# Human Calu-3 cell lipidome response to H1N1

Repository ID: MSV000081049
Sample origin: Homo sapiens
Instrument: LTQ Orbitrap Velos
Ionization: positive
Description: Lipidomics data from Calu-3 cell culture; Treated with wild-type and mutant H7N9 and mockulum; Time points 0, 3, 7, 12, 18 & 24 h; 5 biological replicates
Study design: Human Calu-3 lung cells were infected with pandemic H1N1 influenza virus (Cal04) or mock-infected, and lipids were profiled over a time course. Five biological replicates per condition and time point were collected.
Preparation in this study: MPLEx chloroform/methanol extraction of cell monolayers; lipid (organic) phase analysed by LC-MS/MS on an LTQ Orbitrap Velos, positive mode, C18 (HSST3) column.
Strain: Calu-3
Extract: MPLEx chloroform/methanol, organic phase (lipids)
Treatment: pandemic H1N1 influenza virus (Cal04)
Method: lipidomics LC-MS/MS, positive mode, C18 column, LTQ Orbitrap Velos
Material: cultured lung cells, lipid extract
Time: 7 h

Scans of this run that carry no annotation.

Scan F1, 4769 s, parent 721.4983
704.8142 6
703.5599 21
702.6323 4
685.5038 4
677.4692 4
665.4509 3
663.2203 4
661.3190 15
636.2526 5
615.6167 4
595.3818 13
408.2118 4
185.0199 12
184.0142 100

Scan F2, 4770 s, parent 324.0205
307.0777 3
306.1624 19
305.3019 7
292.0841 3
288.3615 3
278.2701 2
277.2771 1
268.2697 2
265.9991 5
264.9569 41
263.9519 100
175.0981 3
167.1417 1
135.1166 1

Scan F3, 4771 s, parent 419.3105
410.1043 5
401.2382 8
383.7122 6
377.0146 5
361.1683 12
360.8347 45
318.9639 9
275.9690 7
149.0213 100
146.1471 5
135.0785 24
123.1158 6
113.9246 5
109.0994 6

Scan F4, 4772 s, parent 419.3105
402.2035 14
401.3081 37
384.2871 2
377.2700 5
373.2501 3
361.1689 8
360.2161 4
359.0630 12
346.8510 2
303.3168 3
293.1113 29
275.1413 100
148.9820 10
127.0385 45

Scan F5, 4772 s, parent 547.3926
467.2137 4
305.1340 100
292.2317 4
291.2289 2
263.0148 11
248.2058 3
247.2039 2
224.9724 3
193.0104 13
177.1109 2
165.0890 2
133.0841 13
121.0636 2
97.1002 3

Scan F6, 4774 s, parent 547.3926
539.0037 2
538.3470 2
530.4077 33
529.5317 23
528.5359 3
517.7637 3
489.2543 8
488.1370 3
487.3197 8
435.2631 56
417.3416 5
379.3182 2
323.1107 23
305.1033 100

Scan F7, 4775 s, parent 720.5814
703.7428 5
702.7305 19
688.2761 2
679.1404 2
677.5109 2
676.1576 2
661.0828 2
594.5525 2
579.5134 4
569.5262 3
538.7953 2
482.4042 2
185.0708 2
184.0305 100

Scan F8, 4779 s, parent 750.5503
733.5453 13
732.6284 36
731.9137 18
692.9072 11
691.9652 43
690.4396 12
689.6177 14
665.1754 13
390.3047 54
387.2884 19
364.3100 50
361.3088 10
185.1055 20
184.0721 100

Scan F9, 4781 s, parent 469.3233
452.3327 45
451.2651 100
433.2631 11
430.5252 9
425.2834 9
411.2831 21
410.4308 26
409.3392 70
407.2568 9
405.4066 9
359.0636 29
329.2241 35
325.1171 9
213.1264 17

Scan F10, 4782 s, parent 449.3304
433.0987 13
432.2814 18
431.3827 100
407.2815 17
405.1009 19
391.0789 42
390.0956 12
389.0406 29
319.2285 12
309.1986 7
291.1649 8
290.1595 8
178.9989 14
141.0762 13

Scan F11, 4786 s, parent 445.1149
371.1970 6
359.0234 100
341.0136 73
328.2617 6
324.9820 7
264.0009 9
222.9729 14
214.7790 6
195.0963 9
167.0542 11
157.9079 6
149.0430 56
135.0781 8
95.0839 9

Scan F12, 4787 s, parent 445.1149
429.2101 100
427.2626 44
409.2168 5
406.3568 8
403.3163 8
389.3003 9
387.2719 8
385.0511 21
371.2537 7
346.9409 4
345.1127 5
325.2647 4
296.9327 6
195.1671 7

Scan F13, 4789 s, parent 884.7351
867.6018 8
866.4706 13
848.2140 2
838.2909 2
826.7639 5
825.6527 3
824.6461 7
797.5863 4
701.8595 2
629.4043 2
628.4280 3
615.4236 3
509.4555 2
183.9571 100

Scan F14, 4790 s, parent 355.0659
355.0653 99
339.0338 3
285.0059 100
268.9745 5
266.9955 18
163.1304 1
104.0775 1
103.0741 13
91.0565 1

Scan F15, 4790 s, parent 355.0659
339.1100 6
338.2848 6
337.1911 19
336.2075 6
319.1277 3
294.9717 7
285.0074 4
281.1268 3
266.9218 100
255.1774 3
183.0654 4
176.1421 5
175.0855 12
103.0409 14

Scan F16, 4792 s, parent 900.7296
883.7079 76
882.6838 24
864.8304 7
842.7192 10
841.6469 98
840.6566 8
717.7797 4
603.5981 22
601.6736 30
546.5383 5
520.4341 9
492.4602 8
185.1089 4
184.1017 100

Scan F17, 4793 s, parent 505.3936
496.9260 28
488.2712 52
487.4148 100
464.1652 6
463.4712 8
462.3250 8
461.3372 6
459.1644 7
447.2366 18
446.0535 15
445.1468 17
431.1788 8
428.3502 8
389.3212 9

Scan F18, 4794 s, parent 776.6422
759.6692 11
758.7496 17
749.1345 3
733.9427 9
719.2107 3
702.5521 3
663.5148 4
658.5076 4
618.3290 3
591.6920 7
551.4219 3
515.3569 4
185.0658 5
184.0841 100

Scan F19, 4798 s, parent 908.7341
891.7406 5
890.3633 9
850.6328 12
849.7181 100
848.8322 34
847.7540 6
823.8588 10
726.0090 7
653.5618 5
626.5840 5
625.6774 6
607.5624 20
431.2846 5
184.0402 33

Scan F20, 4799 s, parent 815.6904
798.6256 37
797.7120 27
771.4801 7
757.4131 9
756.5002 14
755.4039 12
691.7120 7
573.5516 9
559.5938 11
545.6185 7
425.3260 10
359.2381 7
283.2349 8
184.0603 100

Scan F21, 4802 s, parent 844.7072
826.7007 27
801.6331 7
786.6207 9
785.6057 33
784.3335 8
723.6556 4
720.6257 6
698.5338 3
670.5295 3
504.4723 3
464.3419 5
309.9957 3
185.0143 4
184.0292 100

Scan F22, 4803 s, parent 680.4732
678.5994 8
670.9523 7
663.5228 97
662.5516 100
661.8765 15
624.4161 46
623.4992 13
622.2799 32
621.3434 8
620.2727 14
586.6926 9
568.4639 9
550.2655 7
353.2936 12

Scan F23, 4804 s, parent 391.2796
374.1084 1
373.2202 7
349.0516 2
347.7737 2
333.0512 3
331.1045 4
279.0929 100
260.9961 24
259.7826 1
195.1211 1
167.0227 18
148.9446 83
113.0480 24
71.0568 6

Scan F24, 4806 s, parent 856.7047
838.6309 4
798.7158 2
797.7938 10
796.9196 3
742.6251 1
715.3608 2
673.8145 2
594.5341 1
592.6137 2
590.6038 1
588.5673 2
574.5974 3
506.4324 1
183.9946 100

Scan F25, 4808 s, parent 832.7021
815.7051 4
814.6598 7
797.6077 2
789.3508 2
774.3861 2
773.5350 6
772.6290 3
691.7087 1
594.6331 2
575.8854 1
355.0503 3
186.1277 2
185.0828 4
183.9922 100

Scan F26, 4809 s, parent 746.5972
737.2131 2
729.7114 5
728.8206 5
728.1294 4
703.5627 5
686.6742 2
685.8550 2
671.3701 1
661.0975 1
605.5490 24
547.4302 10
482.5450 1
184.9777 2
184.0001 100

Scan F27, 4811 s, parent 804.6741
795.3285 2
787.5669 4
786.6698 12
761.5189 2
746.7513 3
745.4962 3
744.3306 2
619.8759 2
591.3008 2
566.5311 2
482.2924 2
186.0585 3
184.9232 5
184.0259 100

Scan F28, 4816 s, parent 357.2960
357.2914 7
350.9380 3
341.0304 4
332.9306 5
314.9231 3
296.9169 4
288.0032 6
287.0029 100
286.0059 17
285.0060 22
270.9709 5
268.9922 15
266.9962 5
115.0375 17

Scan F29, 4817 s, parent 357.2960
340.2112 30
339.3619 100
311.0350 12
296.9680 45
283.2438 9
268.9868 55
268.0588 9
267.1291 9
245.0345 42
227.0927 11
191.1729 8
151.0342 8
133.0218 17
115.0196 30

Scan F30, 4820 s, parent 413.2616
396.1588 14
395.1189 44
371.0600 6
369.3350 5
355.1552 16
354.3387 5
352.9770 32
325.2997 5
313.1694 7
301.1168 100
287.3099 6
273.1245 9
269.2953 6
255.2156 8

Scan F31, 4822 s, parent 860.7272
843.5769 10
842.7120 21
839.2252 5
825.7966 7
802.5465 11
800.5829 15
796.5182 4
719.7330 5
616.4301 5
604.1497 5
561.5333 6
186.0938 9
185.1069 20
184.0196 100

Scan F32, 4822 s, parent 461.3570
459.1825 16
403.2249 5
224.9760 22
223.9750 28
222.9734 100
205.9705 5
179.0247 20
149.0214 37
137.9986 16
135.1140 4
135.0789 8
109.1000 6
97.0997 8
95.0848 9

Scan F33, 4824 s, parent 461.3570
459.3684 8
444.3245 36
443.3937 100
429.1431 8
419.3054 10
403.1881 76
402.2089 8
401.1435 32
373.3569 8
345.1671 18
321.2112 9
303.0666 15
289.1873 24
141.0990 8

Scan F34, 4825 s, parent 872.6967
855.7958 49
855.1572 16
854.3375 20
814.6490 8
813.6610 5
798.8741 6
687.9628 9
603.7874 5
601.5483 6
575.4155 4
492.4066 16
490.4427 8
464.4322 5
183.9632 100

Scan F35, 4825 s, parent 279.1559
261.1607 19
237.0007 20
222.9741 16
219.0379 42
218.9053 20
207.9716 37
206.9713 23
205.9706 37
201.0439 35
149.0213 100
123.1153 17
121.0994 17
109.0999 27
95.0845 30

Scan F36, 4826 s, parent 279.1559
262.0474 25
261.2095 100
251.1173 10
243.1394 9
221.1844 11
219.0202 37
205.0894 71
195.1216 14
191.1141 10
181.9365 7
173.1943 11
166.9827 33
149.0157 9
123.0160 21

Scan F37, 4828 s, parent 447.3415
370.2539 3
361.0252 6
266.0018 5
265.9873 3
257.9941 3
232.1497 3
207.9650 4
205.9537 5
149.0214 100
115.0479 3
98.9158 3

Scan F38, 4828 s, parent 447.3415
431.1816 6
430.3326 6
429.3552 19
419.2899 4
405.2699 4
389.1408 5
387.1768 7
307.1563 32
289.1330 100
149.0702 7
141.0786 65
99.0740 15
85.0841 9
83.0292 3

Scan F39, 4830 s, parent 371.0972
355.0649 61
301.0547 3
299.0579 7
285.0058 100
283.0440 3
281.0473 5
268.9745 5
266.9954 14
195.0332 12
151.0392 3
149.0428 9
129.0529 4
111.0427 4
106.0850 3

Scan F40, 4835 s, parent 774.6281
757.3593 4
756.6266 11
731.7211 8
730.6602 6
728.2499 2
714.5446 5
553.8760 2
547.8075 2
532.6993 2
510.5434 2
504.4981 2
492.2312 2
185.0847 2
184.0960 100

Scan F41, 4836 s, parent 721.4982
704.4603 16
703.3854 23
686.5732 5
663.0913 5
662.0800 4
661.3582 7
647.5040 6
636.1572 3
592.6050 3
580.5740 4
533.5161 4
493.3966 3
184.9939 11
183.9643 100

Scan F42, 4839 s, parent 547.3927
530.3728 35
529.5096 19
528.8894 5
504.3142 2
490.1750 2
489.3054 10
488.0662 2
487.1684 10
459.3861 2
435.2833 60
417.2353 5
323.0205 20
305.0716 100
221.0572 3

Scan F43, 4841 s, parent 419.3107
361.1676 9
360.8343 56
359.0346 7
318.9649 10
316.9918 7
224.9737 6
222.9746 7
205.9653 6
149.0211 100
135.0787 23
123.0788 6
117.0684 9
109.0994 8
95.0847 6

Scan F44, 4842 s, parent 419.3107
402.3826 19
401.3034 29
376.2113 3
375.2948 3
373.4319 3
361.2647 5
360.2728 4
359.1223 14
297.2190 3
293.2478 42
275.1196 100
261.2849 5
149.1022 12
127.1327 51

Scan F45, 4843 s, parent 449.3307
440.9962 7
433.1775 17
432.3943 27
431.3237 100
413.2982 12
407.0415 9
406.1439 14
391.4214 20
390.6796 38
389.1160 49
387.2391 7
290.2030 18
263.0850 9
141.1607 11

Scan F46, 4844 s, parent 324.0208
307.2036 10
306.3552 24
305.3394 10
292.7165 2
282.0629 3
281.1147 4
280.2184 3
278.3490 2
266.0781 4
265.0263 45
263.9924 100
231.1885 3
167.1235 2
126.0079 2

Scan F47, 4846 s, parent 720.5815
703.4534 9
702.3993 19
675.5850 3
667.3588 3
662.5765 6
661.5488 2
660.2521 4
657.2047 2
644.6060 2
635.1326 2
594.4729 4
593.5165 3
579.5954 2
183.9521 100

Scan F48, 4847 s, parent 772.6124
763.2498 5
756.5958 4
755.5017 8
754.5936 14
740.1356 5
730.2596 6
729.6002 11
713.7136 20
674.4332 2
631.5490 2
488.3430 3
482.4221 3
434.1364 3
183.9754 100

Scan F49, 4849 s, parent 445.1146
371.1992 8
359.0236 100
342.9911 8
341.0132 70
324.9776 9
266.9836 8
263.9991 10
253.1380 11
225.0396 14
223.0606 8
222.9746 10
205.9625 9
149.0428 51
133.0844 10

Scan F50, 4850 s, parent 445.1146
429.1194 100
427.2178 60
416.6570 5
413.3976 6
387.1674 17
386.3683 5
385.1161 23
371.1762 11
361.1319 12
345.3990 6
341.0525 10
315.3012 5
307.1846 5
181.1500 6

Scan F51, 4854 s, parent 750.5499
741.1650 12
733.6018 27
732.5438 49
731.6429 14
692.8700 19
691.8838 27
690.6205 28
392.3740 12
390.2536 28
387.2929 26
364.2756 39
361.2959 22
185.1710 21
184.0094 100

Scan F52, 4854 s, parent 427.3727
353.1878 5
312.9188 6
308.9174 3
300.9478 7
269.2058 7
234.1085 6
207.9642 4
206.9642 5
203.1241 8
185.1143 11
147.0632 5
129.0529 65
111.0426 100
101.0584 47

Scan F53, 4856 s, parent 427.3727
418.7112 2
410.2335 11
409.2944 23
391.2560 2
384.3704 2
369.1357 3
368.2206 3
367.0365 10
315.1650 10
287.1814 24
269.1651 100
185.0511 5
128.9781 14
111.0428 3

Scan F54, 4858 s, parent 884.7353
875.2274 2
867.7517 5
867.0331 8
866.0776 2
825.6603 5
824.7721 4
799.8381 3
743.7863 2
699.8444 2
628.4160 2
602.5301 3
601.6491 2
599.5009 2
183.9851 100

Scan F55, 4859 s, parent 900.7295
883.6530 54
882.5298 57
842.5479 9
841.6295 93
715.5977 9
621.5991 14
617.6193 7
603.5669 30
602.4674 10
601.6071 25
599.5026 8
492.5960 10
308.0304 9
184.0083 100

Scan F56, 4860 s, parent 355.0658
355.0655 54
339.0338 3
285.0060 100
268.9744 4
266.9957 18
104.0774 1
103.0741 13

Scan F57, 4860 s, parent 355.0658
339.0846 7
338.2363 5
337.2042 32
336.3067 9
297.1949 3
295.1608 8
294.2168 3
291.2084 3
284.9553 6
268.0588 4
267.0480 100
183.0032 4
175.0059 13
103.0275 22

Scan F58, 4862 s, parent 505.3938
496.8118 22
488.3684 50
487.4200 100
463.2271 12
462.3589 8
447.2809 23
446.1791 9
445.1088 48
435.4804 7
429.4067 7
420.1095 7
417.3612 6
347.2133 7
221.0759 7

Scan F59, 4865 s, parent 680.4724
663.5519 93
662.5261 100
643.8159 7
624.4005 33
622.6476 7
622.0283 12
620.5696 17
619.6176 12
608.5128 13
595.2585 7
568.5087 8
495.4460 10
385.6540 7
311.2084 8

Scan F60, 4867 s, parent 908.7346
891.7975 8
890.8151 10
872.4640 5
850.6112 6
849.7930 100
848.7706 31
823.4319 5
725.8794 4
723.4735 9
635.7553 11
626.2947 7
607.6494 9
431.2816 5
184.0190 21

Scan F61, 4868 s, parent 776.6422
760.3516 5
759.5975 12
758.3579 25
733.7676 7
719.5233 3
718.9027 3
716.4524 3
700.3732 4
688.8087 3
652.5461 8
635.5205 4
591.4946 5
385.2659 3
184.0900 100

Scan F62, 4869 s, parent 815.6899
806.6198 11
801.8650 8
798.2942 19
797.6400 63
757.5042 24
756.5680 16
755.6223 27
559.4805 14
527.4988 10
488.9364 8
439.2694 10
411.2843 8
331.0595 8
184.0210 100

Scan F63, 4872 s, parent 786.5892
786.5796 100
769.4894 7
768.8590 19
768.1683 10
759.4700 3
751.7981 4
750.4436 6
729.1305 5
727.7297 6
726.9061 5
711.2217 4
643.5349 3
616.5723 3
184.0880 58

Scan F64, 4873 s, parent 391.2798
374.1795 2
373.2553 10
355.2330 1
333.1921 2
331.1535 2
279.1377 100
261.0186 26
166.9988 20
148.9509 92
113.0840 33

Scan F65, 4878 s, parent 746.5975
737.4679 1
730.0912 2
729.1927 12
728.1444 5
703.4150 4
687.2845 1
686.5463 4
685.5571 2
605.6694 16
547.3568 8
489.9080 1
482.4425 2
184.9418 1
184.0045 100

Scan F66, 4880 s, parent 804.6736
787.3065 15
774.4457 3
761.7606 4
745.5486 8
744.5555 3
720.6035 2
717.3560 4
663.4752 3
622.3680 2
591.4307 5
566.3191 4
502.4988 3
185.1533 4
184.0187 100

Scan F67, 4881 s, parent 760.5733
751.2391 4
743.5299 9
742.4579 13
703.1030 2
702.1510 2
700.2689 5
619.5236 3
547.4097 6
505.2184 7
504.2343 2
431.1419 2
283.1307 2
282.1615 2
183.9997 100

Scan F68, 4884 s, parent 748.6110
731.6263 6
730.5880 8
729.8627 4
712.4287 2
705.7638 3
689.8071 3
688.8369 3
688.0944 4
607.7006 3
563.5911 4
510.4749 3
364.3658 8
185.1208 8
184.0428 100

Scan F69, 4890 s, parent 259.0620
242.1852 27
241.2182 100
240.2663 21
230.2704 13
223.2620 10
217.0781 47
216.0943 19
201.1030 10
200.1425 13
199.1030 51
185.0810 12
175.1047 31
149.0923 8
90.0650 15

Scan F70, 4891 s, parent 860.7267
843.5293 34
816.8497 6
815.6898 4
802.8871 7
801.6553 11
800.5597 6
773.5693 7
756.1398 4
575.5586 6
481.3813 4
478.7776 4
186.0506 10
184.9847 18
184.0831 100

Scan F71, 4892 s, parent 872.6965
855.8397 57
854.7905 8
814.6500 6
813.4491 18
812.3165 8
810.8918 9
787.3967 6
674.6904 7
599.6576 9
575.6548 6
492.5142 9
490.5799 6
464.4684 10
183.9845 100

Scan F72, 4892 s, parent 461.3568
461.3546 5
224.9758 30
223.9749 34
222.9734 100
206.9778 6
205.9705 9
179.0239 11
161.9976 6
149.0213 32
138.9826 5
137.9984 14
123.1151 6
109.0998 9
95.0843 8

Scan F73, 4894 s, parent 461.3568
459.1874 21
444.2141 86
443.3075 100
418.3817 24
405.1181 23
403.2912 75
401.1898 54
383.2207 22
321.2869 41
307.1746 25
303.2704 45
289.0237 75
155.1312 26
141.1725 23

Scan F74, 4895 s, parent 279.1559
262.2259 12
261.2007 100
249.1261 22
247.0906 13
243.1911 15
221.1642 12
219.0075 50
215.0748 11
204.9857 84
187.1725 17
167.0509 17
161.1736 11
149.0525 16
147.0983 10

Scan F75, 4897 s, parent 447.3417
431.2012 7
430.3520 9
429.3339 15
406.1285 2
405.1229 3
401.2260 2
389.2504 7
387.2497 8
307.2405 23
289.1317 100
267.1747 3
167.0301 2
149.0048 4
141.0823 55

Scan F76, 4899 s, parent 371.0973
355.0651 65
339.0339 3
301.0559 4
299.0568 7
285.9013 2
285.0059 100
281.0472 5
268.9755 5
266.9957 16
195.0334 13
149.0428 12
133.0841 5
129.0530 3
106.0852 3

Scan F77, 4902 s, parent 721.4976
704.4880 6
703.5326 18
702.8861 7
677.5410 5
663.3680 11
662.3347 4
661.3887 14
658.6298 4
640.5239 6
595.4631 4
551.6426 4
537.6876 4
184.9749 10
183.9900 100

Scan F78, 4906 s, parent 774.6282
765.9520 2
757.4105 4
756.7124 10
743.4946 2
742.5044 4
739.6713 3
731.6385 14
718.5002 2
715.7053 2
714.6628 5
703.1029 3
633.7782 4
601.0856 4
184.0228 100

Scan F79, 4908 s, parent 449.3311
431.4249 19
391.2170 17
304.9401 26
267.0052 33
266.9826 100
266.0020 25
265.9825 27
224.9729 49
218.1956 15
207.9671 19
179.0241 58
161.9988 18
137.9988 32
95.0849 18

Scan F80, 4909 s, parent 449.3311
433.3071 9
432.3193 22
431.3852 100
406.0297 7
404.4183 7
403.3213 12
391.0749 59
390.1652 13
389.1433 31
309.2665 8
291.2965 18
290.2404 14
179.1244 18
140.9265 9

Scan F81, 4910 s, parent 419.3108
360.8348 63
342.3547 5
270.7299 5
223.9704 5
222.9734 9
207.9596 10
206.9657 6
149.0212 100
135.0788 29
123.1156 6
123.0786 6
117.0688 7
109.0996 9
95.0844 7

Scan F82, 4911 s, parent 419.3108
419.3058 25
402.2644 15
401.3003 34
378.2382 4
377.2932 4
376.1761 4
375.2137 4
361.2455 10
360.1637 4
359.1439 18
293.1230 41
275.0459 100
148.9262 14
127.0328 49

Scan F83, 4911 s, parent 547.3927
547.3973 2
467.2097 4
305.1341 100
292.2310 5
291.2282 3
263.0142 9
247.2008 3
206.9628 3
193.0105 12
179.0243 4
134.0876 3
133.0843 14
123.1155 2
95.0844 3

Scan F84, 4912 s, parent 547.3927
530.4066 40
529.3840 22
503.1090 3
489.3076 6
488.2158 3
487.2738 11
463.1278 3
435.2781 65
434.5297 4
417.1575 7
361.2222 3
323.1665 24
305.1291 100
193.0374 3

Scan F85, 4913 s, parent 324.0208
307.1853 5
306.1785 12
305.3197 9
287.3442 1
281.2245 2
280.2831 3
279.1307 2
278.1934 2
266.0194 4
264.9897 46
263.9868 100
262.8560 1
248.1103 2
226.2749 1

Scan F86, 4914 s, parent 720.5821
703.5370 7
702.5004 13
701.7935 4
688.2747 2
685.3512 3
677.8933 2
662.0006 2
660.2831 4
658.3523 3
657.1281 2
594.4851 6
560.5172 3
185.1798 2
184.0113 100

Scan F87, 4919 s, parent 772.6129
763.2943 6
755.6273 15
754.5736 27
729.6509 8
713.6516 28
712.4802 12
698.8656 8
599.4131 9
591.5421 5
584.4092 5
543.5489 4
504.4617 7
369.2227 5
184.0236 100

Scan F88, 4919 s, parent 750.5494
400.9917 12
399.9903 6
398.9905 4
387.2840 4
361.2700 2
316.8984 2
314.8947 1
186.0751 7
185.0742 22
184.0707 100
124.9983 2

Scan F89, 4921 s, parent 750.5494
733.6816 16
732.7439 52
731.9688 24
707.5123 14
705.0336 10
692.8992 14
691.9132 76
690.4191 24
665.4578 8
390.3395 58
387.1696 27
364.2523 39
185.0457 32
184.0507 100

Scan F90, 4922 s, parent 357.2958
314.9218 2
296.9159 3
288.0023 4
287.0029 100
286.0059 18
285.0058 26
273.9745 2
270.9727 5
268.9922 15
266.9968 4
224.9753 4
207.9651 3
116.9666 2
115.0375 11

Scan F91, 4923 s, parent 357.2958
348.7753 15
340.1717 14
339.2810 95
328.1734 14
299.0976 24
297.0390 45
287.1429 17
283.0916 19
268.9733 68
265.3271 27
245.1727 100
227.0822 24
213.8999 13
115.1023 45
